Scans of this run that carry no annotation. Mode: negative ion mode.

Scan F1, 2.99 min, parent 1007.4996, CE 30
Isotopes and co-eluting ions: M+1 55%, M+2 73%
msms = [(1007.5120, 6), (971.6175, 6), (971.5167, 100), (971.4774, 7), (969.5137, 6), (969.4718, 9), (927.5739, 4), (659.2679, 3), (621.2955, 3), (464.3119, 2), (436.2816, 4)]

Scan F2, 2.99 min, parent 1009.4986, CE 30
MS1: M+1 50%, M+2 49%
msms = [(1009.4963, 36), (973.5259, 100), (973.4805, 8), (971.5336, 34), (971.5045, 8), (949.6048, 3), (949.5637, 5), (659.2715, 3)]

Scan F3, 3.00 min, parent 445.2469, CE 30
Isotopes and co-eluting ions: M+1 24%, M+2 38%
msms = [(445.2481, 100), (415.2880, 13), (401.2714, 20), (303.9799, 6), (229.1228, 20), (195.9712, 5), (181.0800, 22), (148.0448, 12), (140.9775, 4), (130.0891, 17), (129.1029, 7), (99.0492, 3)]

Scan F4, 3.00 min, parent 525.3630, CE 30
msms = [(487.2652, 4), (475.3466, 100), (474.3368, 7), (465.3186, 33), (430.2932, 7), (413.2558, 4), (275.1960, 3), (256.2352, 54), (255.2320, 27), (219.1094, 14), (218.1056, 9), (199.9492, 2), (72.9936, 3)]

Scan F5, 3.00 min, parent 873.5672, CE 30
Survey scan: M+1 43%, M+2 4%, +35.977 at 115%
msms = [(873.5709, 4), (436.2846, 100)]

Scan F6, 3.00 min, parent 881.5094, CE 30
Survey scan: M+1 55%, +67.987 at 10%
msms = [(881.5125, 100), (878.7266, 2), (553.2766, 1), (436.2784, 7)]

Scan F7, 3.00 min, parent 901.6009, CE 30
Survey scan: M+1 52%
msms = [(464.3129, 100), (436.2845, 85)]

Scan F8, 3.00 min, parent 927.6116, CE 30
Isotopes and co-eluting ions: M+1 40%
msms = [(927.6087, 8), (464.3153, 100), (462.2988, 87), (436.2800, 4)]

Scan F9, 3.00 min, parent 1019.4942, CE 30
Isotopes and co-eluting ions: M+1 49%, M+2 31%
msms = [(1019.4969, 100), (983.5615, 3), (983.5203, 17), (983.4954, 3), (983.4231, 1), (981.5422, 3), (981.5154, 5), (981.4816, 2), (929.5709, 3), (734.6592, 2), (530.2004, 2), (464.3391, 3), (464.3076, 7)]

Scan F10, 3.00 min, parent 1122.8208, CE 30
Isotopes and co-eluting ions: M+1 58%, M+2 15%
msms = [(657.4962, 100), (464.3192, 2)]

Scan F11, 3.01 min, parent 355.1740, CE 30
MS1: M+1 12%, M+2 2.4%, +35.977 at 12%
msms = [(191.0773, 20), (171.0760, 58), (149.0947, 36), (137.0966, 86), (131.0893, 34), (130.0911, 17), (129.0520, 83), (125.9424, 49), (123.0804, 24), (113.0592, 47), (109.0631, 61), (95.0541, 100), (93.0360, 14), (87.9748, 55), (81.0328, 13), (59.0161, 68)]

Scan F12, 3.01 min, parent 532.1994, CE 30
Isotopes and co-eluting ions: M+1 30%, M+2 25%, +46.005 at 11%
msms = [(496.2249, 100), (494.2252, 44), (482.3130, 4), (480.3074, 38), (256.2368, 2), (255.2315, 40), (199.9527, 3), (197.9535, 2)]

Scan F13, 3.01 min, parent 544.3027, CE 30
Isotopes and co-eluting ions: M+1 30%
msms = [(508.2568, 5), (494.3577, 100), (494.3070, 9), (492.3443, 5), (275.1998, 77), (231.2098, 3), (218.1007, 5)]

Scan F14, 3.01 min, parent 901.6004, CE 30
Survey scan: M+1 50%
msms = [(464.3138, 100), (436.2830, 83)]

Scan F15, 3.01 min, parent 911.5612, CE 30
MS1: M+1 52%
msms = [(911.5681, 100), (908.6444, 1), (464.3047, 1)]

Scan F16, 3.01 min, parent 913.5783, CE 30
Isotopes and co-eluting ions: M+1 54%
msms = [(913.5821, 100)]

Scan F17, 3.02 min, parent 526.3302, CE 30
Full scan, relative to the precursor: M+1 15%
msms = [(476.3425, 10), (474.4026, 3), (474.3423, 100), (464.3312, 3), (460.2113, 2), (429.2965, 5), (329.2534, 4), (256.2411, 3), (255.2312, 70), (236.1127, 2), (218.1008, 13)]

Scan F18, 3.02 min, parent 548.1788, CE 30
msms = [(512.3469, 7), (512.2727, 4), (512.2499, 4), (512.2050, 100), (510.2064, 78), (498.3382, 10), (496.3660, 6), (496.3218, 9), (487.1245, 11), (482.1933, 6), (474.3385, 53), (279.2342, 21), (278.2259, 3), (277.2169, 17), (269.9612, 5), (255.2295, 25), (236.1133, 4), (218.1036, 11), (215.9338, 6), (213.9340, 5), (156.8956, 4), (154.8925, 7)]

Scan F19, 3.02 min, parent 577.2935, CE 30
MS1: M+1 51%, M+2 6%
msms = [(577.2953, 100), (575.4789, 2), (559.2676, 2), (541.3403, 2), (541.2481, 14), (541.2232, 13), (539.2617, 2), (539.2397, 19), (516.1424, 1), (512.1935, 1), (327.2339, 7), (323.0912, 1), (289.0741, 1), (283.2394, 5), (249.0602, 13), (231.0589, 1), (215.9321, 1), (198.0286, 1), (156.8967, 2), (113.0252, 2), (75.0125, 2)]

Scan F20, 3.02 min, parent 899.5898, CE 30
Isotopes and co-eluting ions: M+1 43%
msms = [(462.2991, 100), (436.2836, 82)]

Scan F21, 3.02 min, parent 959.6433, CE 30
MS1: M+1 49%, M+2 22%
msms = [(959.6511, 20), (923.5779, 45), (921.5537, 5), (464.3163, 28), (462.2951, 2), (436.2830, 100)]

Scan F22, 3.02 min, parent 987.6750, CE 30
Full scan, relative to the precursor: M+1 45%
msms = [(987.6808, 49), (959.5789, 3), (959.5432, 2), (951.6049, 17), (949.5825, 3), (464.3132, 100), (462.2940, 4), (436.2820, 38)]

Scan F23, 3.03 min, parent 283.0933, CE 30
msms = [(228.9805, 7), (228.2135, 11), (227.0586, 7), (225.9456, 7), (225.7502, 17), (224.7890, 22), (224.1940, 7), (223.9860, 15), (222.9445, 30), (221.2672, 11), (206.0760, 32), (197.0997, 35), (191.0414, 26), (182.0674, 100), (179.0867, 7), (147.0677, 12), (136.0641, 14), (120.9826, 8), (110.0516, 10), (99.0115, 7), (59.0150, 38), (58.0071, 14)]

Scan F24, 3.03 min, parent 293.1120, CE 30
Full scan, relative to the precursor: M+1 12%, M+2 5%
msms = [(204.0703, 54), (192.1087, 26), (186.0632, 9), (186.0479, 26), (160.0714, 12), (134.9688, 29), (115.0521, 13), (113.0734, 20), (101.0710, 35), (99.0576, 6), (88.0405, 100), (40.0175, 4)]

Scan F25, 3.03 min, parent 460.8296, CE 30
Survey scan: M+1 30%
msms = [(399.2458, 57), (387.2342, 70), (196.0397, 100), (152.9992, 18), (140.9717, 17), (140.0128, 25)]

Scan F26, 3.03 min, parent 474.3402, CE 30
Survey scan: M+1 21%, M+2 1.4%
msms = [(462.3019, 100), (436.2888, 14), (436.2686, 8), (401.2388, 12), (265.2533, 5), (255.2350, 74), (218.1041, 7), (196.0367, 5), (140.0145, 2)]

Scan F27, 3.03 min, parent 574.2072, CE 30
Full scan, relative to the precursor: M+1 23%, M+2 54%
msms = [(574.2151, 14), (538.2354, 100), (536.2192, 14), (530.2903, 3), (524.3965, 2), (524.3707, 2), (524.3461, 4), (522.3884, 34), (500.2729, 2), (494.2160, 4), (480.3054, 3), (297.2731, 3), (275.2052, 4), (269.9638, 2), (255.2310, 5), (215.9323, 4), (213.9289, 6), (154.9004, 4)]

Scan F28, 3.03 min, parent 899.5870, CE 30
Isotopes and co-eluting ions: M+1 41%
msms = [(462.2988, 100), (436.2830, 88)]

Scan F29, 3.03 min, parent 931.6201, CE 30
msms = [(931.6155, 18), (895.6005, 2), (895.5458, 32), (870.4839, 2), (465.3096, 2), (436.2831, 100)]

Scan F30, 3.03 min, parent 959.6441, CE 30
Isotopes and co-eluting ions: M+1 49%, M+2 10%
msms = [(959.6509, 29), (923.5906, 6), (923.5605, 4), (464.3150, 11), (436.2831, 100)]

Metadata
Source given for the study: Galaxea fascicularis, Clavularia inflata
Acquired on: ABI Sciex 6600 TripleTOF
Sample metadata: material: whole coral holobiont; treatment: control (27 °C); method: HILIC, negative mode; time: 72 h; chromatography: HILIC; ACQUITY UPLC BEH Amide (100 x 2.1mm,1.7um)
Dataset: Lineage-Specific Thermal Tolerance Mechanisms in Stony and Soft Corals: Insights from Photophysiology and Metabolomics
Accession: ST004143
